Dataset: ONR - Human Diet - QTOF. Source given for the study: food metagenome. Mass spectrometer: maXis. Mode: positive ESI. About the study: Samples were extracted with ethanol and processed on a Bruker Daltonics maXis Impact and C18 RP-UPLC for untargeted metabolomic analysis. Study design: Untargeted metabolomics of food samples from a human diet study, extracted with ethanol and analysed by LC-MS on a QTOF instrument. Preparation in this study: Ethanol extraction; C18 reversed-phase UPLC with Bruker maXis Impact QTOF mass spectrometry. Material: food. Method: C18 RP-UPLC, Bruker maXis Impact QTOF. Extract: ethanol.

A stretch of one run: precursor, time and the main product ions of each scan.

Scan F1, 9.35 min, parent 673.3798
{"mass_to_charge": [109.099, 117.054, 147.003, 159.064, 171.031, 213.041, 223.094, 253.102, 267.265, 311.151, 319.223, 329.246, 341.306, 342.304, 375.252, 383.317, 384.323, 409.291, 437.286, 438.302, 439.305, 458.252, 613.360, 619.303, 670.458, 671.486], "relInt": [69, 267, 71, 78, 110, 290, 60, 54, 72, 55, 104, 57, 650, 126, 163, 477, 143, 83, 138, 46, 46, 52, 90, 75, 75, 999]}

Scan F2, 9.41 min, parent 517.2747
{"mass_to_charge": [137.058, 184.074, 284.128, 301.212, 302.214, 373.234, 374.236, 445.253, 446.251, 515.314, 515.355, 517.280], "relInt": [66, 162, 52, 137, 66, 999, 304, 672, 185, 58, 82, 104]}

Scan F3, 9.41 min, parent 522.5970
{"mass_to_charge": [104.105, 184.073, 522.597], "relInt": [32, 112, 999]}

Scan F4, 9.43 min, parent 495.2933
{"mass_to_charge": [123.080, 181.087, 184.073, 207.100, 237.106, 423.272, 424.283, 493.308, 495.293], "relInt": [27, 32, 126, 27, 26, 119, 78, 39, 999]}

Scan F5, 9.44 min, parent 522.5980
{"mass_to_charge": [184.074, 298.352, 520.355, 522.598], "relInt": [112, 31, 39, 999]}

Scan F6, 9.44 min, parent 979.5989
{"mass_to_charge": [306.279, 308.297, 575.502, 576.514, 683.385, 699.352, 979.595], "relInt": [37, 26, 31, 17, 27, 15, 999]}

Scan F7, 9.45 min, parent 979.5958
{"mass_to_charge": [306.279, 308.287, 354.265, 575.497, 576.511, 661.319, 683.369, 684.360, 979.595], "relInt": [48, 19, 16, 45, 19, 17, 30, 30, 999]}

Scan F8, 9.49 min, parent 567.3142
{"mass_to_charge": [123.044, 209.077, 282.280, 298.344, 310.313, 329.082, 423.270, 424.268, 495.293, 496.298, 497.297, 564.608, 565.611, 567.314], "relInt": [6, 6, 10, 5, 11, 8, 41, 8, 357, 103, 12, 22, 7, 999]}

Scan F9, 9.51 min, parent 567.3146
{"mass_to_charge": [97.107, 123.044, 209.083, 221.121, 225.073, 239.056, 257.062, 282.278, 299.308, 305.160, 310.310, 311.073, 311.318, 327.336, 329.079, 423.272, 424.272, 495.159, 495.294, 496.298, 497.298, 564.609, 565.311, 565.387, 565.608, 567.314], "relInt": [5, 8, 6, 6, 6, 9, 7, 22, 8, 6, 22, 6, 8, 8, 8, 50, 8, 6, 336, 126, 18, 31, 7, 8, 19, 999]}

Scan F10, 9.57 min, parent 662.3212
{"mass_to_charge": [104.992, 158.964, 179.028, 251.053, 279.009, 311.293, 329.243, 330.243, 363.283, 377.040, 383.317, 384.320, 403.276, 405.301, 406.300, 423.308, 445.291, 491.292, 517.276, 519.289, 520.293, 535.323, 536.324, 551.316, 589.294, 601.295, 602.309, 662.319], "relInt": [947, 135, 92, 114, 337, 108, 663, 126, 85, 77, 999, 270, 171, 395, 76, 197, 215, 108, 112, 364, 101, 454, 151, 83, 72, 133, 80, 429]}

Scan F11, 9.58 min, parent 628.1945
{"mass_to_charge": [73.046, 137.058, 149.042, 181.084, 207.033, 223.064, 224.067, 225.044, 251.129, 267.001, 281.048, 282.057, 283.049, 285.010, 286.011, 297.081, 299.062, 300.064, 341.016, 355.070, 356.072, 357.070, 359.036, 371.098, 384.323, 429.089, 625.032, 625.311], "relInt": [103, 62, 62, 92, 152, 466, 126, 205, 62, 247, 149, 66, 62, 208, 68, 52, 347, 136, 140, 999, 330, 219, 103, 181, 51, 52, 167, 53]}

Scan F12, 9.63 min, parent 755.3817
{"mass_to_charge": [123.043, 184.073, 185.075, 197.078, 209.078, 237.107, 253.115, 257.026, 267.271, 277.214, 285.058, 306.279, 341.298, 357.154, 373.074, 374.075, 383.313, 384.322, 415.085, 423.305, 449.339, 597.327, 598.333, 639.339, 695.354, 755.383], "relInt": [33, 999, 36, 33, 32, 27, 36, 39, 32, 45, 34, 157, 34, 31, 707, 96, 159, 78, 36, 55, 28, 125, 37, 43, 41, 444]}

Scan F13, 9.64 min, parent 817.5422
{"mass_to_charge": [86.098, 184.074, 185.072, 319.225, 337.273, 401.265, 423.307, 521.307, 522.310, 523.316, 537.304, 538.306, 631.581, 633.575, 637.476, 675.631, 676.629, 813.353, 815.396, 815.557, 817.544], "relInt": [7, 357, 24, 14, 20, 14, 7, 101, 42, 10, 54, 23, 7, 7, 8, 24, 18, 7, 6, 14, 999]}

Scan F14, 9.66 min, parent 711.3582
{"mass_to_charge": [99.081, 193.084, 209.082, 237.114, 251.125, 311.153, 329.239, 379.283, 401.261, 402.266, 575.501, 639.338, 640.334, 641.349, 711.357], "relInt": [40, 44, 40, 60, 50, 44, 87, 72, 218, 146, 76, 181, 120, 48, 999]}

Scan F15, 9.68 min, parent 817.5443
{"mass_to_charge": [109.102, 184.073, 185.078, 401.266, 402.264, 521.309, 522.316, 537.310, 538.305, 631.564, 632.569, 675.635, 676.629, 677.642, 814.639, 815.521, 817.544], "relInt": [16, 999, 38, 50, 18, 34, 15, 24, 16, 18, 30, 57, 44, 16, 17, 14, 367]}

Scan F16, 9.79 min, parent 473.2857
{"mass_to_charge": [153.052, 158.117, 159.118, 173.077, 184.894, 249.068, 250.071, 305.131, 306.134, 329.243, 330.248, 331.248, 361.193, 362.196, 363.171, 401.264, 402.267, 403.267, 417.255, 418.257, 471.345, 473.285], "relInt": [15, 98, 14, 12, 12, 96, 12, 170, 29, 369, 112, 12, 315, 71, 15, 999, 217, 17, 49, 14, 19, 169]}

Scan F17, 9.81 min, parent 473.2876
{"mass_to_charge": [86.098, 158.117, 184.889, 249.069, 305.130, 306.130, 329.242, 330.243, 361.193, 362.195, 363.203, 401.264, 402.262, 417.250, 471.330, 471.371, 473.283], "relInt": [84, 303, 141, 153, 554, 73, 120, 63, 999, 279, 67, 547, 214, 95, 84, 53, 112]}

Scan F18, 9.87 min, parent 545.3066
{"mass_to_charge": [209.078, 209.119, 298.350, 329.242, 330.242, 401.264, 402.267, 403.269, 473.288, 474.289, 475.290, 487.417, 528.468, 529.474, 543.432, 545.304], "relInt": [32, 24, 33, 203, 40, 999, 192, 45, 828, 202, 31, 36, 47, 24, 35, 191]}

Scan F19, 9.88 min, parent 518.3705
{"mass_to_charge": [81.070, 123.114, 184.074, 197.078, 267.268, 268.275, 298.348, 337.170, 347.183, 451.301, 515.380], "relInt": [134, 165, 500, 114, 999, 254, 150, 124, 158, 987, 170]}

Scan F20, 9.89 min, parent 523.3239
{"mass_to_charge": [123.077, 184.074, 184.893, 257.057, 268.304, 270.318, 379.291, 451.305, 452.307, 453.309, 520.347, 521.235, 521.343, 523.324], "relInt": [7, 12, 7, 17, 6, 10, 6, 175, 50, 10, 7, 8, 7, 999]}

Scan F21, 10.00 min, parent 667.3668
{"mass_to_charge": [95.086, 209.077, 239.049, 257.030, 283.266, 284.815, 311.076, 311.295, 312.296, 329.157, 401.113, 433.324, 523.325, 524.339, 595.345, 596.350, 597.352, 664.478, 665.338, 665.427, 667.365], "relInt": [11, 8, 13, 39, 22, 8, 8, 53, 13, 7, 19, 8, 55, 13, 313, 98, 24, 8, 8, 9, 999]}

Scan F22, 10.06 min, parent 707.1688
{"mass_to_charge": [165.052, 184.072, 223.064, 224.068, 225.051, 242.849, 253.102, 281.053, 282.047, 285.013, 287.007, 300.061, 341.017, 342.014, 343.023, 355.068, 356.069, 357.068, 358.065, 359.032, 360.028, 361.025, 362.034, 371.101, 373.110, 429.086, 431.085, 707.168], "relInt": [8, 13, 34, 11, 25, 8, 10, 36, 9, 18, 21, 14, 14, 10, 13, 45, 29, 61, 29, 24, 14, 35, 9, 17, 12, 9, 22, 999]}

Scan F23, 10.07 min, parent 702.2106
{"mass_to_charge": [73.046, 149.045, 167.055, 184.073, 223.064, 224.066, 225.043, 267.000, 267.998, 281.049, 282.051, 283.048, 285.013, 297.082, 299.063, 300.062, 341.018, 342.017, 355.070, 356.071, 357.066, 359.029, 360.029, 371.102, 372.100, 429.088, 430.086, 445.121], "relInt": [95, 107, 94, 257, 323, 164, 165, 169, 79, 311, 91, 74, 252, 109, 344, 82, 225, 75, 999, 492, 203, 441, 76, 290, 103, 253, 124, 70]}

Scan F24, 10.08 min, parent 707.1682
{"mass_to_charge": [97.103, 181.081, 184.889, 223.060, 284.815, 286.007, 355.078, 357.066, 431.079, 704.528, 705.429, 705.495, 707.170], "relInt": [44, 38, 47, 43, 40, 36, 47, 45, 49, 34, 31, 34, 999]}

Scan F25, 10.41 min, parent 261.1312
{"mass_to_charge": [161.095, 261.130], "relInt": [69, 999]}

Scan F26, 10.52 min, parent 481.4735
{"mass_to_charge": [123.041, 193.088, 198.185, 211.099, 223.098, 225.234, 226.216, 227.219, 235.128, 243.243, 265.103, 279.117, 281.295, 282.281, 283.283, 299.304, 310.305, 349.205, 479.217, 479.326], "relInt": [52, 45, 59, 55, 66, 173, 999, 144, 40, 89, 39, 41, 122, 850, 287, 115, 39, 37, 65, 83]}

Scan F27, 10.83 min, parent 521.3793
{"mass_to_charge": [193.084, 235.133, 271.191, 277.147, 293.135, 293.168, 321.164, 353.157, 355.293, 377.264, 411.352, 412.346, 465.243, 519.263, 519.338, 521.378], "relInt": [131, 149, 206, 85, 113, 160, 90, 91, 86, 114, 152, 109, 86, 171, 267, 999]}

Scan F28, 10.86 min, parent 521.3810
{"mass_to_charge": [177.088, 181.083, 184.073, 237.111, 251.127, 264.160, 293.167, 295.153, 305.129, 357.153, 383.314, 403.200, 405.290, 411.347, 433.334, 518.380, 519.297, 519.351, 521.381], "relInt": [82, 120, 170, 100, 95, 93, 82, 88, 99, 101, 169, 97, 88, 292, 94, 134, 157, 231, 999]}

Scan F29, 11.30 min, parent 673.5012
{"mass_to_charge": [123.042, 177.089, 181.086, 182.093, 195.096, 317.207, 318.210, 319.221, 322.243, 445.369, 549.406, 613.545, 670.417, 670.585, 671.345, 671.395, 671.483, 671.581, 673.501], "relInt": [56, 42, 55, 33, 28, 209, 42, 57, 36, 30, 57, 32, 40, 36, 49, 38, 42, 63, 999]}

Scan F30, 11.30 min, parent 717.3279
{"mass_to_charge": [197.078, 223.096, 237.110, 239.234, 271.188, 293.176, 299.224, 321.204, 355.287, 377.268, 383.319, 399.194, 421.237, 433.333, 439.382, 440.384, 461.359, 462.364, 549.412, 550.416, 551.414, 659.521, 715.359, 715.403, 715.462, 715.619], "relInt": [30, 30, 23, 16, 52, 17, 63, 32, 41, 17, 42, 21, 16, 18, 145, 31, 92, 21, 999, 375, 57, 19, 27, 24, 17, 19]}

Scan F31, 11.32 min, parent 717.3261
{"mass_to_charge": [107.967, 123.040, 137.132, 197.077, 271.194, 293.172, 405.296, 425.220, 439.374, 461.359, 549.413, 550.417, 551.422, 575.425, 576.435, 715.468, 715.515, 715.560, 715.614], "relInt": [33, 109, 42, 48, 50, 47, 33, 44, 50, 50, 999, 384, 46, 57, 48, 44, 47, 34, 52]}

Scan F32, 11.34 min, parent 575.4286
{"mass_to_charge": [109.101, 123.040, 127.111, 135.115, 137.058, 165.054, 177.089, 195.096, 197.081, 209.079, 217.103, 237.107, 253.144, 271.120, 271.190, 293.175, 319.188, 409.333, 437.362, 465.395, 466.399, 487.376, 572.507, 573.320, 573.388, 573.433, 573.492, 575.423], "relInt": [70, 103, 87, 66, 97, 72, 60, 69, 62, 57, 57, 89, 69, 62, 238, 68, 64, 106, 76, 203, 109, 59, 77, 92, 91, 113, 148, 999]}

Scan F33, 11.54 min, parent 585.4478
{"mass_to_charge": [123.042, 181.084, 197.078, 209.076, 251.095, 329.145, 339.165, 341.158, 529.392, 530.385, 582.370, 583.322, 585.447], "relInt": [23, 24, 28, 24, 17, 15, 14, 15, 47, 18, 20, 21, 999]}

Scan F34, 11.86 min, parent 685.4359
{"mass_to_charge": [685.436], "relInt": [999]}

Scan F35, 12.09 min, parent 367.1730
{"mass_to_charge": [163.071, 177.087, 181.083, 183.070, 193.085, 197.077, 223.096, 237.108, 265.140, 279.118, 307.152, 309.134, 309.166, 365.155, 365.195, 367.173], "relInt": [238, 253, 244, 271, 558, 366, 311, 591, 329, 329, 463, 332, 469, 619, 999, 627]}

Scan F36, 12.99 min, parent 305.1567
{"mass_to_charge": [167.993, 212.234, 303.141, 305.157], "relInt": [33, 35, 136, 999]}

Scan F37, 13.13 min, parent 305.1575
{"mass_to_charge": [132.988, 167.993, 212.234, 303.141, 303.175, 305.157], "relInt": [33, 78, 38, 160, 48, 999]}
